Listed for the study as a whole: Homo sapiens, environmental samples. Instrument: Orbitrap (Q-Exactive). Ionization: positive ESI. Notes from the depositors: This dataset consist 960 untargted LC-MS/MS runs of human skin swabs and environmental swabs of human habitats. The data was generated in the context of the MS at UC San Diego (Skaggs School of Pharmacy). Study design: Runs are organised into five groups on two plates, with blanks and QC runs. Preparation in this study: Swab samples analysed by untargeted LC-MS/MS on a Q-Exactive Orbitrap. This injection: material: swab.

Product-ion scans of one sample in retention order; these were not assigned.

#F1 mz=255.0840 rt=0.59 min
85.029:59 87.045:100 89.061:58 97.066:64 113.964:60 116.071:87 172.990:74 175.096:64 187.010:82 233.015:61

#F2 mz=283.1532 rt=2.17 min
89.060:51 95.050:24 99.044:24 123.081:20 133.086:28 199.112:17 217.122:17 247.133:41 265.143:68 283.157:100

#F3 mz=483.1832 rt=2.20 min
87.045:100 89.060:39 137.060:42

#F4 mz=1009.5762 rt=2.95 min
1009.576:100

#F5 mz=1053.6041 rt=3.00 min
1053.602:100

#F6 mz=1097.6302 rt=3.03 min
1095.617:1 1097.629:100

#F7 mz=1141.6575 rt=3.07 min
1141.655:100

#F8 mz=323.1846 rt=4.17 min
81.070:43 93.070:41 95.086:64 99.046:40 99.082:43 107.086:45 109.065:44 123.081:41 153.091:39 323.188:100

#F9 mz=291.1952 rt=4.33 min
81.070:68 91.055:65 93.070:68 99.045:69 107.086:78 116.071:78 149.096:63 273.185:76 275.205:71 291.200:100

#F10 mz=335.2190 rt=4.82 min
81.070:4 93.070:4 95.086:5 99.081:3 105.070:3 107.086:4 109.101:4 123.081:3 125.096:4 335.219:100

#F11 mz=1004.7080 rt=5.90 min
87.045:2 89.060:6 109.101:2 133.086:4 171.138:100 172.141:11 199.169:14 227.200:100 228.204:15 1004.710:4

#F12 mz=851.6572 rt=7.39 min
89.061:1 117.093:1 567.385:2 568.394:1 851.657:100

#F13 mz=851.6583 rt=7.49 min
227.204:1 283.268:1 567.386:3 568.400:1 851.657:100

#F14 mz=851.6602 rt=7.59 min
567.387:3 568.401:1 851.657:100

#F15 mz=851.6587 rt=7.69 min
567.388:3 568.400:1 851.657:100

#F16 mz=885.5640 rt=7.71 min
323.086:16 367.112:15 401.288:11 411.139:12 445.313:18 489.339:25 533.365:21 577.393:14 665.443:10 885.565:100

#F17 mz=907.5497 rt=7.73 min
89.060:1 311.294:1 357.260:1 401.287:2 445.314:2 489.339:1 503.246:1 533.375:1 665.459:1 907.549:100
